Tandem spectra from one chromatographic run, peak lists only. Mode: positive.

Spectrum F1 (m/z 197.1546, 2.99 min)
57.0744 [9.77]
68.0500 [6.40]
84.0421 [3.56]
95.0835 [3.78]
109.0378 [16.88]
113.0353 [100.00]
113.0472 [15.12]
113.0662 [6.19]
113.9510 [14.50]
114.9508 [24.27]
114.9588 [10.40]
121.0665 [8.54]
137.0644 [6.81]
137.9096 [11.39]
138.0917 [3.80]
141.0932 [24.57]
154.9845 [14.49]
155.0814 [85.73]
155.1157 [11.28]
155.9734 [48.45]
155.9845 [13.73]
169.0915 [5.04]

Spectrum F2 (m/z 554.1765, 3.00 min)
207.0314 [12.92]
223.0635 [23.00]
266.9983 [19.52]
281.0502 [26.34]
297.0827 [6.03]
341.0235 [3.66]
355.0705 [64.84]
371.1017 [100.00]
519.1378 [5.25]
537.1487 [10.18]
554.1784 [24.15]

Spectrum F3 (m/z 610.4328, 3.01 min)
151.0741 [24.73]
167.0706 [2.81]
175.0724 [2.66]
266.9947 [4.01]
281.0538 [7.01]
355.0724 [26.46]
371.1021 [3.10]
400.9946 [4.43]
417.3722 [60.35]
433.3652 [4.52]
434.3727 [13.92]
441.3843 [2.87]
482.3637 [2.47]
482.3863 [4.24]
490.3304 [4.72]
506.2393 [5.88]
550.2339 [2.45]
557.3956 [17.29]
575.4824 [5.98]
593.4060 [4.71]
593.4722 [2.75]
610.4310 [100.00]

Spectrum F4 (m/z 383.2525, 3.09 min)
323.2261 [100.00]
383.2538 [26.64]

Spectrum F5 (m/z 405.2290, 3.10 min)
81.0737 [1.91]
95.0894 [1.51]
109.1022 [1.62]
149.0338 [2.07]
322.2293 [1.52]
323.2289 [32.10]
327.2919 [8.17]
345.2256 [5.11]
387.3745 [3.33]
405.2275 [100.00]

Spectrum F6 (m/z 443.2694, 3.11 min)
309.2124 [20.30]
323.2255 [100.00]
383.2485 [17.63]
383.2811 [4.10]
443.2681 [20.75]

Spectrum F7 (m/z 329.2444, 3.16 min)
80.9744 [1.78]
98.9848 [35.86]
119.0898 [1.15]
174.9916 [11.87]
176.9890 [7.59]
250.9915 [3.28]
251.0154 [1.67]
252.9965 [15.55]
329.2426 [100.00]

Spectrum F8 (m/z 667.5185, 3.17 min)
309.2090 [24.72]
323.2273 [15.49]
383.2435 [3.15]
383.2676 [1.06]
415.2710 [0.87]
607.5068 [11.94]
665.4284 [0.95]
667.5223 [100.00]

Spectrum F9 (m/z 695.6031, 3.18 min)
351.3091 [100.00]
580.5402 [11.78]
635.4395 [5.27]
635.4927 [3.04]
695.6056 [35.18]

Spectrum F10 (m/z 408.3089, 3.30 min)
81.0186 [13.64]
94.0280 [5.31]
136.0755 [11.71]
149.0228 [100.00]
150.0901 [4.92]
167.0329 [9.44]
178.1181 [11.94]
192.1346 [9.11]
206.1528 [10.14]
220.1678 [11.74]
221.1744 [88.23]
222.1852 [10.16]
248.1617 [12.66]
249.1718 [5.76]
250.1790 [92.53]
261.1451 [4.72]
266.1742 [20.75]
266.1892 [4.37]
294.1724 [12.63]
362.3036 [24.33]
391.2902 [54.39]
408.3102 [73.19]

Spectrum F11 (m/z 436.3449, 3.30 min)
113.1301 [4.18]
127.1003 [8.87]
149.0227 [100.00]
352.1834 [30.74]
383.3321 [11.55]
391.2776 [72.61]
391.2922 [41.48]
391.3209 [11.67]
418.3774 [8.04]
419.3104 [28.17]
436.3511 [99.95]

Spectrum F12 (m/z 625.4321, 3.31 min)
345.2791 [1.69]
505.3505 [6.13]
521.1848 [6.92]
521.2055 [6.23]
565.3583 [11.52]
565.3997 [10.80]
607.5258 [2.24]
625.4317 [100.00]

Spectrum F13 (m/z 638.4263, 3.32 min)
59.0615 [14.86]
161.1276 [4.68]
165.0325 [18.93]
184.0712 [11.66]
353.1923 [52.49]
354.1911 [34.08]
354.2339 [9.24]
439.2518 [7.72]
526.2228 [47.87]
578.1848 [63.46]
581.2512 [14.80]
581.2849 [11.84]
582.2670 [100.00]
636.3734 [24.77]

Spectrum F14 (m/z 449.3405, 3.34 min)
59.0621 [34.33]
147.0703 [4.05]
197.0313 [2.34]
207.0307 [2.40]
208.8896 [2.41]
209.0376 [1.61]
216.0915 [3.27]
224.0672 [5.83]
225.0663 [3.76]
342.0185 [3.09]
343.0281 [2.06]
348.1985 [3.12]
366.1870 [1.07]
367.2790 [6.93]
389.2234 [3.30]
389.2408 [5.49]
413.3297 [6.79]
431.0686 [7.51]
431.0935 [8.38]
431.3444 [5.78]
432.3417 [1.16]
449.3354 [100.00]

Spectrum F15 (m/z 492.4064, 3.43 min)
60.0820 [3.40]
101.1191 [4.14]
102.1281 [100.00]
149.0204 [9.42]
251.0492 [14.31]
307.1119 [23.35]
363.1636 [7.51]
363.1774 [34.91]
383.0186 [6.00]
391.2881 [9.53]
419.2348 [34.81]
432.0725 [3.64]
432.2646 [5.83]
475.2968 [57.91]
475.3263 [8.22]
492.4037 [68.46]

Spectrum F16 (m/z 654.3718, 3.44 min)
353.1904 [3.06]
581.2694 [11.16]
637.3386 [100.00]

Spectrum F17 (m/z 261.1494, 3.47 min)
72.0462 [3.14]
98.9737 [100.00]
99.9784 [40.72]
140.0016 [8.76]
140.9895 [13.20]
141.0071 [8.80]
141.0499 [35.18]
144.9316 [4.46]
158.9973 [40.70]
159.0349 [25.68]
160.0032 [9.37]
160.0398 [4.68]
200.9496 [15.75]
201.0557 [31.49]
201.0717 [15.76]
201.1067 [47.27]
220.0852 [21.97]
244.1507 [11.57]
261.1527 [11.97]

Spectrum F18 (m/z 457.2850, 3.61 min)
323.2267 [100.00]
341.2340 [3.29]
397.2661 [13.89]
397.2975 [5.37]
457.2869 [82.81]

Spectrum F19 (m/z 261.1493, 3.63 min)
98.9759 [100.00]
99.9758 [13.96]
140.0001 [31.40]
141.0002 [8.29]
141.0104 [9.95]
141.0380 [9.95]
149.0663 [3.41]
159.0317 [41.24]
160.0308 [3.53]
160.0410 [17.66]
200.0645 [11.85]
201.0740 [11.88]
219.0868 [12.40]
219.1255 [16.53]
220.0489 [12.43]

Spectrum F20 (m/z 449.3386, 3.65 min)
59.0620 [64.36]
181.9536 [2.87]
328.9627 [4.63]
343.0172 [14.17]
449.3369 [100.00]

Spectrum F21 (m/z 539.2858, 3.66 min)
213.0047 [5.07]
381.2921 [3.17]
405.2309 [18.71]
419.2483 [8.54]
465.2366 [4.50]
479.2637 [100.00]
539.2883 [25.95]

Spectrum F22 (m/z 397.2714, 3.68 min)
155.0279 [4.11]
216.9381 [2.43]
216.9495 [0.81]
276.9356 [7.32]
285.1663 [4.64]
323.2231 [22.74]
337.2444 [7.57]
397.2719 [100.00]

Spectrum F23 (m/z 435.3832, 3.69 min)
125.0108 [0.58]
184.0717 [1.18]
238.0768 [0.81]
323.2350 [0.94]
352.2031 [0.98]
375.2647 [3.04]
417.3603 [3.32]
435.3823 [100.00]

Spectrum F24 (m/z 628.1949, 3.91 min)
207.0321 [7.65]
223.0633 [22.56]
266.9997 [20.23]
281.0506 [19.09]
297.0820 [7.16]
341.0174 [18.74]
355.0697 [93.60]
371.1004 [100.00]
429.0916 [14.93]
445.1189 [25.20]
593.1584 [7.62]
611.1656 [5.33]
628.1973 [60.45]

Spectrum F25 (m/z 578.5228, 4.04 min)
280.2326 [3.42]
293.2480 [5.05]
449.3723 [3.60]
525.4661 [14.87]
543.4796 [39.94]
561.4921 [100.00]

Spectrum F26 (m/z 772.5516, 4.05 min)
184.0728 [27.64]
754.5352 [84.57]
772.5504 [100.00]

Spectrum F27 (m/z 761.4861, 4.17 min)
179.1067 [2.82]
184.0736 [5.18]
219.1736 [69.29]
701.3841 [2.53]
701.4196 [2.31]
743.5408 [2.51]
744.4554 [8.58]
761.4867 [100.00]

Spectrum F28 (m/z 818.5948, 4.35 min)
184.0729 [10.86]
635.4623 [1.84]
678.4741 [0.62]
718.5003 [0.66]
759.4595 [3.27]
800.5812 [15.75]
815.9733 [0.55]
818.5880 [100.00]

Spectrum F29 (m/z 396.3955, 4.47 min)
59.0631 [94.10]
87.0427 [4.27]
101.0565 [7.76]
239.1378 [3.54]
254.2529 [3.65]
295.1747 [3.68]
303.3028 [5.98]
313.1554 [4.05]
321.3213 [13.07]
338.3423 [100.00]
354.2010 [3.23]
360.3075 [3.26]
361.2793 [4.35]
379.3508 [21.73]
396.3921 [66.36]

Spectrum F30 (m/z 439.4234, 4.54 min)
60.0471 [6.55]
60.0552 [3.27]
102.0919 [100.00]
102.1260 [6.40]
233.1590 [19.35]
321.3127 [18.93]
338.3432 [70.75]
376.2868 [22.53]
376.3080 [36.87]
421.4027 [8.67]
422.2550 [8.68]
439.4298 [76.22]

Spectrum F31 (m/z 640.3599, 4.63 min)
510.1888 [7.30]
511.1916 [14.39]
566.2540 [3.27]
567.2543 [13.32]
623.3191 [100.00]

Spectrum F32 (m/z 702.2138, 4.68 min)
223.0622 [10.55]
267.0017 [14.69]
281.0521 [12.70]
297.0824 [5.75]
315.0954 [3.34]
341.0188 [24.49]
355.0706 [46.58]
371.0993 [38.48]
429.0930 [33.01]
445.1213 [33.37]
643.2870 [12.24]
643.3139 [3.88]
644.2939 [100.00]
667.1801 [12.37]
685.1917 [5.75]
702.2197 [95.85]

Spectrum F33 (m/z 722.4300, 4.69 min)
102.1285 [16.97]
509.1836 [4.79]
565.2467 [3.73]
621.3107 [57.18]
722.4283 [100.00]

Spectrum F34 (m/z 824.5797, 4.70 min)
184.0730 [21.89]
806.5695 [100.00]
824.5790 [86.52]

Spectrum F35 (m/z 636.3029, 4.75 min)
363.1156 [4.33]
433.1541 [14.20]
453.1318 [19.36]
509.1836 [33.35]
509.2050 [30.79]
619.3085 [11.32]
621.3074 [100.00]
621.3308 [31.18]

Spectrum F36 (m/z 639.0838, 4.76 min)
223.0519 [3.63]
279.1146 [3.89]
335.1777 [3.74]
336.1816 [4.88]
453.1237 [4.52]
454.1280 [6.75]
509.1872 [11.88]
510.1905 [25.78]
565.2505 [5.16]
566.2529 [24.60]
621.3111 [5.69]
622.3145 [100.00]

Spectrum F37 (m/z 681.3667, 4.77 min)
223.0525 [3.76]
271.2060 [4.15]
279.1147 [4.88]
335.1786 [7.25]
453.1243 [8.04]
509.1875 [31.03]
565.2493 [29.52]
621.3121 [100.00]
681.3758 [5.16]

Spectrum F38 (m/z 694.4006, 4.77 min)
74.0983 [10.41]
184.0668 [1.17]
335.1724 [2.64]
433.1621 [1.28]
509.1852 [9.00]
565.2559 [3.43]
579.5363 [14.65]
579.5784 [3.56]
621.3127 [29.35]
621.3525 [2.15]
694.4018 [100.00]

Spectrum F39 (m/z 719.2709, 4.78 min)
184.0739 [37.26]
465.3538 [1.28]
659.2622 [4.92]
659.2834 [1.38]
701.5503 [1.22]
701.5779 [6.50]
719.2786 [100.00]

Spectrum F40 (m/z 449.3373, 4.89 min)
59.0626 [34.52]
84.0897 [1.16]
184.0659 [1.72]
239.1163 [1.31]
241.0561 [1.31]
295.1987 [2.18]
341.1692 [3.90]
350.3514 [2.37]
389.0423 [1.67]
390.2026 [2.50]
419.2720 [6.92]
449.3386 [100.00]

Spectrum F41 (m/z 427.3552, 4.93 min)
149.0947 [3.04]
163.1137 [2.65]
165.0907 [33.81]
177.0930 [3.20]
179.1111 [1.50]
185.1207 [2.82]
189.1273 [1.83]
191.1040 [2.87]
203.1052 [3.02]
205.1213 [4.04]
219.1400 [1.35]
231.1422 [2.08]
233.1520 [1.27]
289.2132 [2.26]
345.2780 [4.01]
385.3528 [4.40]
399.3589 [3.49]
409.3380 [1.43]
410.2898 [2.02]
410.3357 [12.03]
410.4153 [1.35]
427.3584 [100.00]

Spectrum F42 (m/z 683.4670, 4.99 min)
59.0621 [5.73]
384.2474 [3.89]
494.3802 [2.94]
494.4210 [5.89]
500.4288 [1.48]
545.2726 [7.73]
571.3777 [1.58]
598.4660 [4.86]
623.2748 [21.50]
623.3026 [9.92]
623.3186 [13.65]
623.3306 [8.27]
623.4365 [12.82]
623.4554 [19.02]
624.4893 [6.62]
625.3026 [1.66]
683.4587 [100.00]

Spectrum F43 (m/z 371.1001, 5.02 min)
73.0480 [14.53]
83.0497 [6.64]
111.0462 [12.43]
129.0536 [32.30]
142.0900 [4.96]
147.0631 [14.72]
207.0189 [7.49]
250.9652 [19.23]
251.0026 [4.40]
259.1965 [10.05]
265.0254 [6.77]
266.9983 [90.67]
268.9801 [20.48]
281.0511 [26.17]
310.9286 [4.89]
353.3320 [6.52]
354.2028 [6.53]
354.2240 [6.53]
354.2763 [8.49]
354.3734 [14.37]
355.0696 [100.00]
371.1026 [55.47]

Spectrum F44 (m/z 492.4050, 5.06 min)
102.1284 [97.56]
149.0229 [14.49]
236.2514 [15.64]
251.0456 [13.05]
264.2721 [11.03]
307.0921 [8.92]
307.1088 [19.32]
363.1556 [9.70]
363.1783 [66.70]
391.2764 [13.42]
391.3046 [10.06]
409.2076 [13.72]
419.2361 [57.57]
474.4519 [11.08]
475.2672 [7.40]
475.3045 [99.32]
492.3978 [100.00]

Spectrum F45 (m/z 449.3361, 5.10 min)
59.0627 [54.69]
323.1778 [2.14]
350.3414 [3.34]
386.3519 [2.34]
449.3355 [100.00]

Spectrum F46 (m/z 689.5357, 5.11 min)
184.0745 [11.88]
498.4849 [16.63]
514.4514 [14.14]
514.4692 [6.62]
622.4811 [32.67]
622.5104 [5.71]
638.4485 [34.18]
680.5563 [5.97]
681.5508 [100.00]
682.5546 [16.66]
689.5451 [74.27]

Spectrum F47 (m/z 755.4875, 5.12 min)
184.0743 [3.89]
514.4576 [14.40]
638.4531 [32.62]
696.4708 [3.68]
697.5255 [66.99]
755.4921 [100.00]

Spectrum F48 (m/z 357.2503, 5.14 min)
86.1155 [4.30]
118.9184 [5.05]
162.9405 [22.66]
162.9506 [25.32]
222.0131 [6.90]
236.2315 [7.12]
236.2456 [4.74]
252.1763 [2.45]
264.2745 [5.02]
340.1679 [29.88]
340.3549 [25.61]
348.2395 [35.38]
357.2472 [100.00]

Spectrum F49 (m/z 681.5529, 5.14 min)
468.4749 [3.12]
492.4849 [1.60]
496.9297 [1.18]
498.4898 [17.07]
621.3123 [4.64]
622.4793 [37.82]
681.5524 [100.00]

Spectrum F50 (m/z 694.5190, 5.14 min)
86.0984 [0.51]
162.9504 [0.57]
346.0163 [1.35]
448.7783 [2.54]
448.7952 [0.95]
448.8193 [0.71]
474.4372 [1.22]
474.4631 [6.93]
492.4833 [10.71]
579.5421 [12.15]
602.9850 [1.37]
628.3885 [0.56]
654.3831 [0.86]
654.4203 [1.86]
654.4409 [3.87]
664.9759 [4.83]
664.9973 [2.39]
665.0273 [1.59]
692.2953 [1.18]
694.5179 [100.00]

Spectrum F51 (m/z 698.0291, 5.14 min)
146.9805 [5.62]
514.4593 [57.19]
515.4628 [64.52]
638.4490 [89.55]
639.4548 [100.00]
696.3000 [5.14]
698.0254 [14.13]

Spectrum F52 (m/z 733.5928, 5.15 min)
184.0736 [36.77]
675.5475 [100.00]

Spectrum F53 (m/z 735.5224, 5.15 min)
184.0686 [2.61]
184.0894 [4.64]
416.1801 [3.49]
444.2426 [3.60]
475.2754 [2.80]
514.4645 [15.50]
552.4708 [14.06]
624.4092 [3.20]
638.4385 [8.48]
638.4724 [9.72]
675.9774 [6.67]
676.4587 [19.85]
677.5460 [10.01]
697.5280 [71.19]
705.4956 [15.32]
705.5173 [20.02]
705.5472 [3.41]
705.9991 [2.27]
714.4507 [9.14]
735.5332 [100.00]

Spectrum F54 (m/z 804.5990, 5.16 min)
184.0724 [10.66]
185.0746 [3.14]
413.2659 [6.41]
414.2682 [5.55]
621.4857 [6.88]
745.4814 [16.53]
786.5870 [100.00]

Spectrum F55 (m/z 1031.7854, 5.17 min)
664.9921 [6.54]
694.5253 [6.68]
697.5099 [10.04]
697.5397 [3.35]
1031.7828 [100.00]

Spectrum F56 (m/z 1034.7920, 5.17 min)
638.4534 [24.02]
644.2856 [12.93]
697.5283 [100.00]
698.5372 [8.07]
974.5923 [4.77]

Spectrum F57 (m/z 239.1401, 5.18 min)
77.0419 [7.92]
83.0837 [2.53]
84.0825 [11.69]
102.0962 [2.10]
105.0343 [9.45]
110.0233 [3.64]
117.0878 [2.25]
127.0457 [9.17]
127.0525 [3.52]
127.0862 [3.13]
128.0291 [4.71]
154.0892 [4.31]
155.0445 [6.92]
155.0842 [6.05]
163.0742 [17.54]
165.0890 [3.57]
170.0800 [12.03]
197.0842 [3.76]
197.0961 [9.26]
197.1133 [1.95]
197.1402 [8.29]
239.1411 [100.00]

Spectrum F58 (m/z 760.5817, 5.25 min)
125.0027 [0.89]
184.0737 [20.00]
185.0778 [2.36]
186.0757 [0.72]
540.4835 [0.77]
577.4951 [2.22]
700.4726 [2.59]
700.4993 [1.28]
700.5306 [1.16]
701.4845 [1.75]
701.5640 [0.87]
702.5572 [19.87]
742.5435 [2.16]
760.5800 [100.00]

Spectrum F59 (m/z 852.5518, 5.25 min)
184.0728 [18.82]
575.5071 [7.68]
834.5951 [100.00]

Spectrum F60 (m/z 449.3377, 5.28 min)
59.0630 [48.02]
271.1267 [2.74]
301.1369 [1.45]
306.2110 [1.46]
366.2057 [3.99]
407.4251 [1.68]
419.2442 [27.51]
419.7512 [3.41]
449.3401 [100.00]

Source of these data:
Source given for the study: Homo sapiens
Study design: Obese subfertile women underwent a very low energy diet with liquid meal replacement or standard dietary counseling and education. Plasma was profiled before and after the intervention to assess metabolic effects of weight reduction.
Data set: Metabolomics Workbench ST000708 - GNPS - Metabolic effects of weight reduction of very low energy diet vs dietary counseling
